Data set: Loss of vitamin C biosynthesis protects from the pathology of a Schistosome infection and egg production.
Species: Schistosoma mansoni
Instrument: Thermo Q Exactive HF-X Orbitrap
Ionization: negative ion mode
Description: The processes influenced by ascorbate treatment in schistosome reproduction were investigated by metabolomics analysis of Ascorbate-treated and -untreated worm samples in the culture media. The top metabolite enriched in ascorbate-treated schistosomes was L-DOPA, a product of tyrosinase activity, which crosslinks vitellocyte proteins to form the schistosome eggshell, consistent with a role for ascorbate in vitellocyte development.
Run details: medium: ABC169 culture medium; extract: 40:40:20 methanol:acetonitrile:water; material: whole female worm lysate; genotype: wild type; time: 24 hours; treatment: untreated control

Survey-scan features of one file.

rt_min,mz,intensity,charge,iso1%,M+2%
8.75,274.141,5.6e5,-,-,-
8.75,121.005,4.4e5,-,-,-
8.75,165.025,4.2e5,-,-,-
8.75,165.032,3.7e5,-,-,-
8.75,196.073,3.0e5,-,-,-
8.75,299.065,2.5e5,-,-,-
8.75,165.036,2.4e5,-,-,-
8.75,347.121,1.7e5,-,-,-
8.75,137.996,1.4e5,-,-,-
8.77,155.004,3.9e5,-,-,-
8.77,337.001,2.6e5,-,-,-
8.77,77.040,2.6e5,-,-,-
8.77,457.194,2.0e5,-,-,-
8.77,338.997,1.5e5,-,-,-
8.77,189.040,1.4e5,-,-,-
8.77,248.023,1.3e5,-,-,-
8.79,374.157,1.2e6,1,17,-
8.79,193.035,1.0e6,-,-,-
8.79,219.062,5.7e5,-,-,-
8.79,194.906,2.0e5,-,-,-
8.79,596.021,1.3e5,-,-,-
8.79,463.168,1.2e5,-,-,-
8.79,674.206,1.1e5,-,-,-
8.79,248.984,1.1e5,-,-,-
8.81,343.995,3.8e5,-,-,-
8.81,131.035,3.5e5,-,-,-
8.81,580.046,3.5e5,-,-,-
8.81,255.310,1.6e5,-,-,-
8.81,213.186,1.1e5,-,-,-
8.83,201.052,3.0e5,-,-,-
8.83,179.014,2.5e5,-,-,-
8.83,322.985,1.2e5,-,-,-
8.83,294.083,1.2e5,-,-,-
8.85,164.981,8.1e5,-,-,-
8.85,174.041,7.8e5,-,-,-
8.85,121.005,2.3e5,-,-,-
8.85,171.139,1.6e5,-,-,-
8.85,89.040,1.4e5,-,-,-
8.85,248.973,1.2e5,-,-,-
8.86,341.109,5.0e5,1,17,-
8.86,243.027,3.4e5,-,-,-
8.86,276.084,3.2e5,-,-,-
8.86,186.041,1.2e5,-,-,-
8.86,401.130,1.2e5,-,-,-
8.88,228.063,3.5e5,-,-,-
8.88,401.006,1.9e5,-,-,-
8.88,88.056,1.7e5,-,-,-
8.88,113.061,1.3e5,-,-,-
8.90,445.053,2.8e6,1,16,-
8.90,246.073,4.4e5,-,-,-
8.90,644.030,2.1e5,-,-,-
8.92,269.249,2.4e5,-,-,-
8.92,303.095,2.2e5,-,-,-
8.92,306.989,1.7e5,-,-,-
8.92,413.123,1.5e5,-,-,-
8.92,187.098,1.3e5,-,-,-
8.94,291.084,1.6e6,1,12,-
8.94,246.968,6.7e5,-,-,-
8.94,421.006,3.0e5,-,-,-
8.96,493.027,3.3e5,-,-,-
8.96,352.997,2.5e5,-,-,-
8.96,127.015,1.7e5,-,-,-
8.96,138.020,1.4e5,-,-,-
8.96,330.094,1.3e5,-,-,-
8.96,354.994,1.2e5,-,-,-
8.98,398.956,4.4e5,-,-,-
8.98,324.945,3.3e5,-,-,-
8.98,363.034,1.8e5,-,-,-
9.00,338.989,2.6e6,1,7,-
9.00,121.031,5.5e5,-,-,-
9.00,335.017,5.2e5,-,-,-
9.00,628.057,4.1e5,-,-,-
9.00,401.015,3.7e5,-,-,-
9.00,429.021,2.2e5,-,-,-
9.00,228.957,2.0e5,-,-,-
9.00,386.901,1.8e5,-,-,-
9.00,461.082,1.7e5,-,-,-
9.00,288.950,1.5e5,-,-,-
9.00,171.066,1.3e5,-,-,-
9.00,268.916,1.2e5,-,-,-
9.00,283.255,1.1e5,-,-,-
9.02,302.534,2.2e6,2,21,-
9.02,266.968,1.1e6,-,-,-
9.02,326.934,7.3e5,-,-,-
9.02,382.550,5.2e5,-,-,-
9.02,400.146,2.9e5,-,-,-
9.02,374.132,2.7e5,-,-,-
9.02,726.033,2.1e5,-,-,-
9.02,606.348,1.9e5,-,-,-
9.02,308.924,1.7e5,-,-,-
9.02,618.085,1.5e5,-,-,-
9.02,462.221,1.5e5,-,-,-
9.02,153.030,1.1e5,-,-,-
9.02,173.118,1.1e5,-,-,-
9.04,399.010,7.7e5,1,12,-
9.04,165.057,2.8e5,-,-,-
9.04,605.796,1.7e5,-,-,-
9.04,348.001,1.6e5,-,-,-
9.04,364.945,1.5e5,-,-,-
9.04,94.030,1.1e5,-,-,-
9.04,262.093,1.1e5,-,-,-
9.05,386.956,2.4e5,-,-,-
9.05,202.072,2.0e5,-,-,-
9.05,340.125,1.8e5,-,-,-
9.05,137.987,1.6e5,-,-,-
9.05,606.356,1.4e5,-,-,-
9.05,494.128,1.2e5,-,-,-
9.05,224.023,1.1e5,-,-,-
9.07,176.936,3.2e6,-,-,-
9.07,94.981,2.8e6,-,-,-
9.07,255.237,3.3e5,-,-,-
9.07,449.152,2.7e5,-,-,-
9.07,330.879,2.1e5,-,-,-
9.07,766.108,1.9e5,-,-,-
9.07,140.977,1.4e5,-,-,-
9.07,296.870,1.3e5,-,-,-
9.07,383.052,1.3e5,-,-,-
9.09,216.928,1.2e6,-,-,-
9.09,178.973,9.4e5,-,-,-
9.09,236.903,6.9e5,-,-,-
9.09,232.902,5.0e5,-,-,-
9.09,412.882,2.7e5,-,-,-
9.09,138.980,2.3e5,-,-,-
9.09,132.946,1.9e5,-,-,-
9.09,117.021,1.6e5,-,-,-
9.09,117.043,1.6e5,-,-,-
9.09,428.856,1.5e5,-,-,-
9.09,348.971,1.4e5,-,-,-
9.09,262.996,1.4e5,-,-,-
9.09,450.838,1.4e5,-,-,-
9.09,80.963,1.4e5,-,-,-
9.09,665.214,1.2e5,-,-,-
9.09,512.823,1.2e5,-,-,-
9.11,174.947,2.3e6,-,-,-
9.11,326.989,1.6e6,-,-,-
9.11,254.913,1.3e6,-,-,-
9.11,292.923,8.9e5,-,-,-
9.11,334.880,8.3e5,-,-,-
9.11,73.029,7.9e5,-,-,-
9.11,314.905,6.1e5,-,-,-
9.11,414.846,4.4e5,-,-,-
9.11,196.895,4.0e5,-,-,-
9.11,459.031,3.7e5,-,-,-
9.11,198.918,2.5e5,-,-,-
9.11,158.925,2.5e5,-,-,-
9.11,308.058,2.5e5,-,-,-
9.11,225.394,2.4e5,-,-,-
9.11,402.995,2.4e5,-,-,-
9.11,339.200,2.0e5,-,-,-
9.11,334.975,1.9e5,-,-,-
9.11,350.935,1.5e5,-,-,-
9.11,196.951,1.5e5,-,-,-
9.11,158.061,1.3e5,-,-,-
9.11,140.035,1.2e5,-,-,-
9.11,265.148,1.1e5,-,-,-
9.13,147.030,1.1e6,-,-,-
9.13,322.045,7.1e5,-,-,-
9.13,489.042,3.2e5,-,-,-
9.13,311.169,2.6e5,-,-,-
9.13,336.888,1.8e5,-,-,-
9.13,255.157,1.7e5,-,-,-
9.13,352.861,1.3e5,-,-,-
9.13,102.064,1.2e5,-,-,-
9.13,283.256,1.2e5,-,-,-
9.13,394.846,1.1e5,-,-,-
9.15,356.999,8.8e5,-,-,-
9.15,289.115,4.8e5,-,-,-
9.15,463.978,3.6e5,-,-,-
9.15,96.960,3.0e5,-,-,-
9.15,643.958,2.0e5,-,-,-
9.15,255.225,1.7e5,-,-,-
9.15,175.947,1.6e5,-,-,-
9.15,360.116,1.5e5,-,-,-
9.15,271.105,1.4e5,-,-,-
9.17,523.999,6.5e5,1,11,-
9.17,853.052,3.8e5,1,35,-
9.17,408.011,3.3e5,-,-,-
9.17,314.880,3.1e5,-,-,-
9.17,561.955,2.9e5,-,-,-
9.17,190.018,2.0e5,-,-,-
9.17,378.981,1.7e5,-,-,-
9.17,565.955,1.6e5,-,-,-
9.17,106.507,1.4e5,-,-,-
9.17,144.992,1.3e5,-,-,-
9.19,448.004,1.2e6,1,14,-
9.19,545.980,8.9e5,-,-,-
9.19,112.040,5.5e5,-,-,-
9.19,347.040,5.3e5,-,-,-
9.19,78.960,5.3e5,-,-,-
9.19,427.019,5.2e5,-,-,-
9.19,508.012,4.9e5,1,23,-
9.19,133.016,1.7e5,-,-,-
9.19,686.052,1.3e5,-,-,-
9.19,416.966,1.3e5,-,-,-
9.19,583.937,1.2e5,-,-,-
9.19,665.940,1.1e5,-,-,-
9.21,426.040,4.2e5,-,-,-
9.21,503.999,3.2e5,-,-,-
9.21,170.997,2.5e5,-,-,-
9.21,181.014,2.4e5,-,-,-
